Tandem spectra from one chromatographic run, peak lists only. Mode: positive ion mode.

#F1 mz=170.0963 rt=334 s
# peak_mz	rel. int.
83.048	11.79
88.952	11.30
119.086	10.32
124.098	10.81
129.002	15.48
145.968	15.48
148.031	11.79
153.086	11.05
162.009	8.60
170.096	100.00

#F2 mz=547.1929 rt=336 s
# peak_mz	rel. int.
179.059	10.25
233.080	28.96
337.105	100.00
338.108	12.77
386.478	11.51
389.050	10.07
412.474	12.05
440.401	12.23
518.198	15.65
538.510	10.61

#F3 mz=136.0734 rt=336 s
# peak_mz	rel. int.
82.018	13.90
109.078	10.16
116.042	16.31
116.066	11.23
124.025	5.08
124.058	22.73
133.058	12.03
136.075	100.00

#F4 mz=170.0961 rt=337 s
# peak_mz	rel. int.
91.002	20.00
92.049	18.08
93.057	21.53
94.062	19.23
98.065	18.46
130.009	26.15
138.977	15.00
150.936	15.00
151.949	21.15
170.097	100.00

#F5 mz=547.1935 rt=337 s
# peak_mz	rel. int.
229.010	13.99
233.088	26.49
315.136	13.81
337.104	100.00
338.107	35.64
385.158	11.57
436.218	11.76
467.010	11.94
485.344	10.82
489.140	10.82

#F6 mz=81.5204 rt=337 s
# peak_mz	rel. int.
77.690	9.40
79.017	100.00

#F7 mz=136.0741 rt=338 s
# peak_mz	rel. int.
92.903	15.10
109.101	13.02
118.945	4.95
136.073	100.00

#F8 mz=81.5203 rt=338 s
# peak_mz	rel. int.
79.018	100.00
79.520	23.56
80.019	15.28

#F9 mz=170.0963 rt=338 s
# peak_mz	rel. int.
88.951	8.97
117.073	8.97
128.024	9.63
128.067	7.88
143.085	8.97
147.034	11.38
156.040	12.92
157.062	9.19
165.090	9.19
170.095	100.00

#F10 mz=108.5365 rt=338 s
# peak_mz	rel. int.
79.019	38.62
86.504	45.43
87.002	39.21
89.506	39.77
95.029	35.79
97.511	63.62
98.195	9.66
98.513	100.00
99.428	11.36

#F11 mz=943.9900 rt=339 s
# peak_mz	rel. int.
318.002	40.23
430.692	34.16
454.350	36.60
456.526	34.16
459.100	46.34
518.008	34.16
520.962	42.68
623.066	34.77
860.943	40.84
943.995	100.00

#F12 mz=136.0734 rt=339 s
# peak_mz	rel. int.
100.073	24.22
114.010	24.91
117.963	13.49
118.915	15.58
124.053	30.79
136.074	100.00

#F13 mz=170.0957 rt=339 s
# peak_mz	rel. int.
85.100	14.25
105.030	15.81
110.008	17.36
124.107	14.77
125.090	13.99
140.020	15.54
143.026	19.17
144.053	15.54
156.042	13.73
170.097	100.00

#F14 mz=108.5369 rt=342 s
# peak_mz	rel. int.
79.021	71.83
81.036	74.66
97.024	100.00
98.014	91.55

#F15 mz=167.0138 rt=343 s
# peak_mz	rel. int.
84.960	100.00
99.986	49.15
102.968	51.71
105.961	46.56
124.084	85.35
125.988	47.41
139.015	56.05
150.055	46.56
162.009	90.53
164.052	51.71

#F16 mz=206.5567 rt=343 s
# peak_mz	rel. int.
105.035	100.00
116.980	52.10
125.987	50.00
133.104	60.40
143.995	44.80
146.090	59.38
148.072	50.00
149.112	50.00
161.089	58.35
197.015	62.50

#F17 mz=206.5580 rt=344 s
# peak_mz	rel. int.
105.037	88.13
125.982	67.09
147.048	86.87
160.996	80.27
167.148	67.09
174.116	65.77
187.107	77.64
202.132	73.68
204.053	88.13
204.102	100.00

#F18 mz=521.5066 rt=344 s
# peak_mz	rel. int.
229.073	56.54
233.077	89.89
265.150	64.65
281.021	72.71
337.104	100.00
381.076	60.60
385.107	52.54
433.784	60.60
499.013	59.62
519.969	60.60

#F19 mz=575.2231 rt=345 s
# peak_mz	rel. int.
215.055	22.03
311.066	20.73
313.270	17.43
333.226	19.08
358.009	25.98
365.135	100.00
373.149	21.06
464.385	17.76
495.160	17.10
531.497	21.06

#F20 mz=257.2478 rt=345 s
# peak_mz	rel. int.
97.063	62.65
103.087	73.49
105.038	62.65
163.072	71.09
173.159	77.10
187.037	100.00
192.906	79.54
239.160	68.65
239.978	61.43
257.248	90.38

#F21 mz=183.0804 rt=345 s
# peak_mz	rel. int.
99.117	38.57
105.031	60.69
115.038	38.57
139.050	38.57
151.007	50.00
155.087	39.28
159.967	40.72
160.983	41.43
164.981	41.43
183.083	100.00

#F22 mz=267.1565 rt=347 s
# peak_mz	rel. int.
83.086	61.77
105.032	56.88
137.097	71.58
139.160	58.84
178.995	55.86
180.082	64.70
186.151	58.84
249.192	55.86
251.188	58.84
267.158	100.00

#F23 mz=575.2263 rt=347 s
# peak_mz	rel. int.
199.071	30.05
262.015	31.23
313.265	35.84
337.106	31.79
365.135	100.00
366.138	30.05
419.074	40.45
433.676	31.79
442.017	33.52
513.096	41.04

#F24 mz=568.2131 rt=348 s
# peak_mz	rel. int.
254.098	51.27
277.082	33.33
293.191	31.79
320.190	27.17
332.081	42.04
337.104	100.00
455.155	33.33
529.735	31.27
540.501	38.45
541.676	29.22

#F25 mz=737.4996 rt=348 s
# peak_mz	rel. int.
171.034	34.79
193.080	38.40
258.053	36.96
269.114	38.40
299.919	42.04
386.998	40.58
481.214	38.40
592.241	41.31
722.800	36.23
737.503	100.00

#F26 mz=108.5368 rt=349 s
# peak_mz	rel. int.
82.020	100.00
87.004	67.58
89.960	68.90
98.016	66.21
98.996	31.08

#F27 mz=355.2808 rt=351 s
# peak_mz	rel. int.
152.158	56.74
153.091	47.75
197.012	52.25
239.132	52.25
286.076	58.54
300.877	58.54
312.197	57.67
313.051	55.86
331.082	49.56
355.283	100.00

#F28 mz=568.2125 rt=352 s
# peak_mz	rel. int.
223.023	35.50
254.096	60.35
337.102	100.00
344.023	46.14
364.816	31.96
373.157	30.76
400.342	41.43
452.001	34.33
506.967	36.69
531.988	30.18

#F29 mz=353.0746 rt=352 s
# peak_mz	rel. int.
131.084	85.50
172.099	100.00
188.017	97.12
227.040	95.65
240.083	82.62
254.216	94.19
313.191	81.15
332.222	82.62
351.219	82.62
351.352	85.50

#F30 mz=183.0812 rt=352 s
# peak_mz	rel. int.
97.968	67.87
105.032	42.14
112.968	39.28
113.965	45.70
125.874	41.43
132.987	38.57
159.969	52.88
177.098	41.43
179.003	37.87
183.079	100.00

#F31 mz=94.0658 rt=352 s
# peak_mz	rel. int.
80.032	24.69
83.037	88.87
92.045	77.78
94.063	100.00

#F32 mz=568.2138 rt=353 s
# peak_mz	rel. int.
167.074	26.03
172.099	23.74
197.015	26.93
215.065	25.12
227.124	23.74
243.105	27.39
308.110	30.13
337.105	100.00
416.076	29.69
455.130	25.12

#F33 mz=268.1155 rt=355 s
# peak_mz	rel. int.
95.085	37.79
98.987	86.62
101.060	33.72
164.030	38.38
172.093	36.04
182.097	33.13
185.122	31.98
213.132	34.30
249.094	38.38
268.113	100.00

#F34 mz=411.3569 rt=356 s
# peak_mz	rel. int.
191.025	25.63
347.205	21.52
348.347	20.57
358.073	23.73
363.178	20.25
368.200	20.25
376.319	22.47
377.317	29.42
409.389	28.17
411.357	100.00

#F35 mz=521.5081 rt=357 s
# peak_mz	rel. int.
261.103	100.00
273.128	54.88
313.065	52.93
336.395	84.33
360.115	55.86
372.029	56.88
420.072	53.91
463.212	54.88
486.269	62.74
507.501	54.88

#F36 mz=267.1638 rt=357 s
# peak_mz	rel. int.
98.988	39.65
102.070	37.06
176.042	45.68
186.112	100.00
203.114	50.88
211.108	43.97
212.164	53.47
215.019	48.27
221.154	43.12
231.054	50.88

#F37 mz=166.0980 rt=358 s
# peak_mz	rel. int.
84.961	86.67
124.087	58.64
125.987	89.36
138.123	43.99
138.996	43.33
143.045	48.66
143.998	100.00
144.043	42.68
152.045	52.00
163.041	43.99

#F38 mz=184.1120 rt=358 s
# peak_mz	rel. int.
106.068	31.01
107.075	34.23
123.041	35.30
125.070	36.89
137.971	31.54
141.953	60.99
142.964	33.69
162.004	31.01
181.044	37.43
184.111	100.00

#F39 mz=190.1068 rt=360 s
# peak_mz	rel. int.
87.043	57.23
121.054	37.43
130.104	25.66
144.003	23.00
149.951	28.34
167.954	21.92
168.041	40.65
174.066	26.73
179.110	35.30
190.105	100.00

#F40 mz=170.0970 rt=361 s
# peak_mz	rel. int.
95.085	35.64
97.991	38.26
105.073	47.83
110.008	48.71
125.096	29.57
141.052	37.40
152.956	35.64
153.128	32.18
167.022	49.56
170.098	100.00

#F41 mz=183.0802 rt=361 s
# peak_mz	rel. int.
105.033	44.68
113.965	41.48
125.039	26.59
131.050	23.94
141.958	43.63
159.067	23.94
159.967	47.34
162.815	30.86
165.111	25.54
183.082	100.00

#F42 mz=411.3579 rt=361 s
# peak_mz	rel. int.
188.142	45.65
242.143	33.52
278.250	49.12
302.168	41.04
321.312	34.11
342.252	39.89
365.348	33.52
376.317	35.84
385.794	37.57
411.360	100.00

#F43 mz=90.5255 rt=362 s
# peak_mz	rel. int.
79.019	81.05
87.974	10.00
88.024	100.00
88.881	10.53

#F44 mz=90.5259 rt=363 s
# peak_mz	rel. int.
79.020	93.31
82.680	7.32
87.002	29.88
88.022	100.00
88.374	13.42
88.540	5.49
90.525	45.12

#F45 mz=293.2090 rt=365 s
# peak_mz	rel. int.
99.920	43.04
125.130	43.04
152.111	32.45
160.991	35.77
162.098	49.66
172.094	37.08
229.067	31.79
242.059	47.68
264.141	39.06
293.213	100.00

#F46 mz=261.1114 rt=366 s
# peak_mz	rel. int.
125.992	52.78
141.090	43.99
159.009	50.38
166.047	47.18
169.096	50.38
184.099	100.00
220.105	50.38
221.041	45.60
225.154	47.97
249.244	42.37

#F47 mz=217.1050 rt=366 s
# peak_mz	rel. int.
101.008	22.18
134.961	16.88
158.091	30.47
160.986	17.55
172.055	26.83
193.105	20.86
195.047	20.53
199.189	19.87
215.026	17.88
217.106	100.00

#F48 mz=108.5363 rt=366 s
# peak_mz	rel. int.
97.030	100.00
101.122	20.00

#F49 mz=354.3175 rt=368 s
# peak_mz	rel. int.
114.106	76.86
246.047	50.39
283.308	51.22
287.267	42.97
298.186	60.35
330.059	48.75
331.293	100.00
342.145	44.63
343.039	43.80
354.316	90.92

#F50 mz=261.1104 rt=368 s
# peak_mz	rel. int.
80.950	98.69
96.907	81.35
137.029	66.68
143.019	82.66
183.093	69.35
183.147	100.00
186.117	82.66
219.021	79.99
244.111	93.35
244.960	79.99

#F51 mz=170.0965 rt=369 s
# peak_mz	rel. int.
83.089	15.58
88.904	15.98
93.059	18.85
115.961	25.83
139.040	24.18
147.060	27.88
148.974	14.34
151.976	17.63
160.109	20.08
170.097	100.00

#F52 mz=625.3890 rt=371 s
# peak_mz	rel. int.
184.077	21.89
263.118	26.05
337.110	24.90
366.147	28.30
431.114	21.89
434.000	25.29
548.132	22.64
623.030	22.27
623.538	22.27
625.398	100.00

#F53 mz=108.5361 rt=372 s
# peak_mz	rel. int.
86.007	78.37
90.965	27.03
96.007	100.00
97.030	87.84
98.017	86.47

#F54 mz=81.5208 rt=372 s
# peak_mz	rel. int.
79.018	100.00
79.032	43.99

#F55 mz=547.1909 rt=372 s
# peak_mz	rel. int.
131.075	12.21
198.015	12.21
215.049	14.34
233.078	15.11
272.892	12.60
326.177	14.15
337.108	100.00
338.108	13.56
393.199	12.21
526.994	11.82

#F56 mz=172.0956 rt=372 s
# peak_mz	rel. int.
88.953	40.64
95.085	48.97
108.993	23.97
119.023	80.24
125.132	62.49
149.949	59.39
154.941	62.49
155.105	47.93
160.064	48.97
172.095	100.00

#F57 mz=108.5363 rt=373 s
# peak_mz	rel. int.
77.999	100.00
96.004	26.57
97.990	68.73
99.097	32.82
99.996	39.05
106.113	20.32

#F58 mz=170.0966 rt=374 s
# peak_mz	rel. int.
89.943	31.96
93.068	34.33
110.058	32.54
117.036	38.45
127.088	27.22
140.029	33.13
146.993	46.75
153.101	34.91
167.100	31.96
170.097	100.00

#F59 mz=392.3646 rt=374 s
# peak_mz	rel. int.
97.091	19.24
127.077	16.61
127.153	24.49
136.988	15.75
225.121	19.82
279.128	20.12
331.209	20.41
348.255	15.75
356.112	18.37
392.366	100.00

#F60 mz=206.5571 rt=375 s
# peak_mz	rel. int.
94.988	73.63
105.033	100.00
132.053	69.24
160.989	54.93
170.938	68.12
173.032	65.92
175.020	79.10
184.941	60.45
188.112	58.25
195.050	51.66

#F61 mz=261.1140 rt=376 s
# peak_mz	rel. int.
160.961	19.42
162.004	19.78
163.004	19.06
169.087	19.06
180.015	20.15
184.096	48.91
199.147	25.54
235.006	21.22
259.112	31.66
261.114	100.00

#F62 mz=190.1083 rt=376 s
# peak_mz	rel. int.
90.904	46.78
104.010	48.63
105.031	60.55
130.057	51.37
130.094	63.28
131.093	44.95
172.960	44.04
176.031	50.44
184.017	49.54
190.105	100.00

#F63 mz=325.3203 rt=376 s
# peak_mz	rel. int.
114.108	29.13
136.997	28.64
158.033	39.33
175.870	31.54
197.099	29.13
212.092	28.64
285.277	33.01
300.708	29.13
316.246	34.96
325.323	100.00

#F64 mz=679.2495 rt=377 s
# peak_mz	rel. int.
251.027	10.33
327.175	13.59
337.106	67.92
338.106	36.60
340.224	9.78
346.139	12.87
365.133	100.00
366.140	29.88
367.141	16.31
587.090	10.33

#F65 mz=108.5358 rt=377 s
# peak_mz	rel. int.
93.057	70.85
96.010	100.00
102.020	23.61

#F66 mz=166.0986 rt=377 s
# peak_mz	rel. int.
84.959	100.00
98.978	42.85
106.035	44.17
124.086	93.51
125.071	51.95
125.986	87.01
144.002	42.85
145.018	44.17
148.088	40.92
166.096	65.58

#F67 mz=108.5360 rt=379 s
# peak_mz	rel. int.
78.000	30.62
89.505	20.53
89.770	8.96
90.504	19.41
97.030	26.88
97.514	13.81
98.511	100.00
100.308	4.48

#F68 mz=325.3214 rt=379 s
# peak_mz	rel. int.
111.114	29.08
152.052	26.88
167.946	25.56
184.028	23.35
212.091	26.44
264.192	29.08
307.074	24.23
313.188	28.64
323.310	26.00
325.318	100.00

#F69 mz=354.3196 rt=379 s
# peak_mz	rel. int.
143.121	84.26
157.132	84.26
193.019	94.31
199.178	81.42
223.130	92.86
274.710	97.15
305.134	100.00
313.120	81.42
330.051	80.02
331.306	88.56

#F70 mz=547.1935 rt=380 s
# peak_mz	rel. int.
229.922	20.84
233.080	31.74
298.070	17.94
337.107	100.00
338.106	34.94
338.132	19.56
395.133	19.23
447.485	20.51
517.651	19.56
545.277	19.23

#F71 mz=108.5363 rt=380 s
# peak_mz	rel. int.
86.025	96.78
87.006	100.00
91.050	22.58

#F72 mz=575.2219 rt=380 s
# peak_mz	rel. int.
247.065	28.44
261.111	100.00
316.992	35.08
337.101	34.59
358.039	36.96
365.137	82.47
366.185	30.81
421.014	30.32
480.120	28.44
498.183	31.27

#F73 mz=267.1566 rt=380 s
# peak_mz	rel. int.
101.060	68.99
111.123	53.52
112.085	60.55
136.077	63.38
172.102	66.21
186.113	68.99
208.095	63.38
221.148	100.00
247.965	66.21
267.157	78.86

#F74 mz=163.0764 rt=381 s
# peak_mz	rel. int.
84.963	29.49
96.928	29.49
105.033	100.00
106.033	30.93
134.014	24.46
140.029	37.40
140.058	56.10
145.009	21.58
153.069	54.69
163.073	64.01

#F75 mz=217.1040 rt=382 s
# peak_mz	rel. int.
96.999	36.30
116.920	38.35
131.052	36.99
158.083	40.41
172.092	42.46
185.106	47.95
195.048	71.92
199.102	40.41
204.062	45.90
217.106	100.00

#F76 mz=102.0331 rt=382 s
# peak_mz	rel. int.
79.018	37.21
82.026	6.15
84.958	17.15
88.023	100.00
97.028	41.09
100.026	11.65

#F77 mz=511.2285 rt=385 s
# peak_mz	rel. int.
126.070	8.62
233.079	100.00
234.085	10.25
301.145	9.95
337.105	9.51
353.012	8.17
356.311	9.21
365.135	10.55
477.340	8.32
485.164	8.62

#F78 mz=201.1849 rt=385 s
# peak_mz	rel. int.
89.018	64.60
115.978	42.48
132.973	43.36
141.052	55.76
156.982	45.14
161.112	53.08
168.046	38.94
180.045	45.14
197.998	48.68
201.182	100.00

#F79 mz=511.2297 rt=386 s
# peak_mz	rel. int.
182.054	15.25
227.196	15.55
233.038	18.60
233.078	100.00
234.084	20.12
266.132	15.86
301.139	17.69
356.165	17.99
380.114	16.47
395.892	15.55

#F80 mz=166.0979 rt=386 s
# peak_mz	rel. int.
84.956	75.75
109.062	52.61
120.975	65.25
124.090	100.00
125.088	63.15
125.984	69.45
135.065	73.65
143.994	63.15
149.076	49.46
155.881	62.12

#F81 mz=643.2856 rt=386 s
# peak_mz	rel. int.
271.242	11.20
337.154	11.59
365.137	100.00
366.137	35.57
368.350	15.32
432.216	11.00
457.121	11.99
484.232	10.80
528.208	12.18
570.389	10.80

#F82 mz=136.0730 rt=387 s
# peak_mz	rel. int.
95.058	24.38
119.060	27.86
119.082	17.91
136.076	100.00

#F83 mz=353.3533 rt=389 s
# peak_mz	rel. int.
87.028	36.67
117.071	29.17
130.104	30.42
212.094	27.49
213.007	25.83
230.140	25.42
270.123	26.25
296.092	25.83
331.304	37.08
353.353	100.00

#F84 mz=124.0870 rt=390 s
# peak_mz	rel. int.
107.062	8.65
124.087	100.00

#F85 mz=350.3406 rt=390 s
# peak_mz	rel. int.
105.033	16.43
107.059	19.31
131.077	20.46
170.195	23.91
184.171	15.84
275.192	16.14
321.314	15.56
322.339	15.84
348.305	15.56
350.341	100.00

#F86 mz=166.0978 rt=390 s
# peak_mz	rel. int.
84.958	37.92
102.971	26.54
105.032	29.86
117.017	26.54
124.088	52.59
125.984	29.39
143.995	33.18
148.085	25.59
152.040	30.32
166.098	100.00

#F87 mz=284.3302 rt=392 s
# peak_mz	rel. int.
93.072	23.05
109.100	24.69
114.063	23.46
127.056	23.05
167.141	23.86
185.157	30.03
205.017	22.22
247.244	37.87
265.252	27.15
284.332	100.00

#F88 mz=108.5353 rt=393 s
# peak_mz	rel. int.
95.031	73.34
106.037	100.00

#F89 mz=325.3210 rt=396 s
# peak_mz	rel. int.
125.134	20.64
149.068	18.71
191.179	30.64
207.080	19.03
225.211	20.32
278.016	23.55
284.269	19.36
323.254	35.47
323.306	31.30
325.323	100.00

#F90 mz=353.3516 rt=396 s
# peak_mz	rel. int.
95.029	29.00
101.072	31.62
246.119	31.08
286.957	38.87
313.117	26.95
313.205	27.98
331.291	32.64
331.316	31.62
349.318	29.54
353.350	100.00

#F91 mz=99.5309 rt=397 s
# peak_mz	rel. int.
86.944	23.49
87.007	46.22
88.024	100.00
97.026	48.49

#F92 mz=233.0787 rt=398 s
# peak_mz	rel. int.
97.996	6.33
134.096	6.95
143.995	6.70
149.939	10.92
172.096	13.89
190.780	8.69
217.095	6.95
222.077	7.07
230.103	8.69
233.078	100.00

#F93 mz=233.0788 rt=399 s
# peak_mz	rel. int.
87.042	13.05
88.913	8.70
105.032	9.12
172.095	16.55
173.103	8.70
200.099	7.86
203.962	8.00
213.086	9.96
218.116	7.71
233.080	100.00

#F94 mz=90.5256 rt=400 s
# peak_mz	rel. int.
78.936	40.87
78.956	21.17
79.017	53.27
88.021	100.00

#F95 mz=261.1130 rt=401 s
# peak_mz	rel. int.
125.072	13.38
141.057	15.05
146.086	18.05
178.049	13.38
184.098	14.05
235.164	20.40
243.096	20.07
251.059	19.40
259.134	15.05
261.111	100.00

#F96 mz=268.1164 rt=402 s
# peak_mz	rel. int.
119.097	43.54
121.025	38.77
153.012	52.39
186.113	83.04
187.119	47.61
200.125	48.31
212.144	40.16
221.156	38.77
258.056	39.46
268.113	100.00

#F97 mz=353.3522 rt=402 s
# peak_mz	rel. int.
95.081	15.61
153.169	16.13
183.096	14.61
185.165	14.86
231.245	15.11
277.178	14.36
289.110	14.11
331.303	26.71
351.199	19.14
353.352	100.00

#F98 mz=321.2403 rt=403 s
# peak_mz	rel. int.
120.080	28.66
140.069	29.83
191.176	32.15
239.898	32.15
254.108	28.66
256.264	43.85
281.167	25.73
299.083	24.56
305.248	26.32
321.240	100.00

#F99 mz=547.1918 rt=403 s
# peak_mz	rel. int.
107.069	12.38
337.041	10.06
337.103	100.00
338.109	56.88
339.117	10.64
420.737	12.57
479.919	10.25
491.315	11.41
500.511	10.25
509.163	12.96

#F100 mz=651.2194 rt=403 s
# peak_mz	rel. int.
86.108	5.04
234.077	5.29
279.257	5.45
337.105	100.00
338.106	32.57
339.110	5.29
365.139	7.03
382.008	4.88
648.760	5.87
649.450	23.56

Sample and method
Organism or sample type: Homo sapiens
Instrument: maXis (Bruker Daltonics maXis series)
Preparation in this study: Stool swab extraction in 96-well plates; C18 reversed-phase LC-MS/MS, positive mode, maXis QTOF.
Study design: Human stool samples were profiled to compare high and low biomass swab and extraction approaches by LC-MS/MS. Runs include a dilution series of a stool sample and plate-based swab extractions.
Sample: material: human stool
Project: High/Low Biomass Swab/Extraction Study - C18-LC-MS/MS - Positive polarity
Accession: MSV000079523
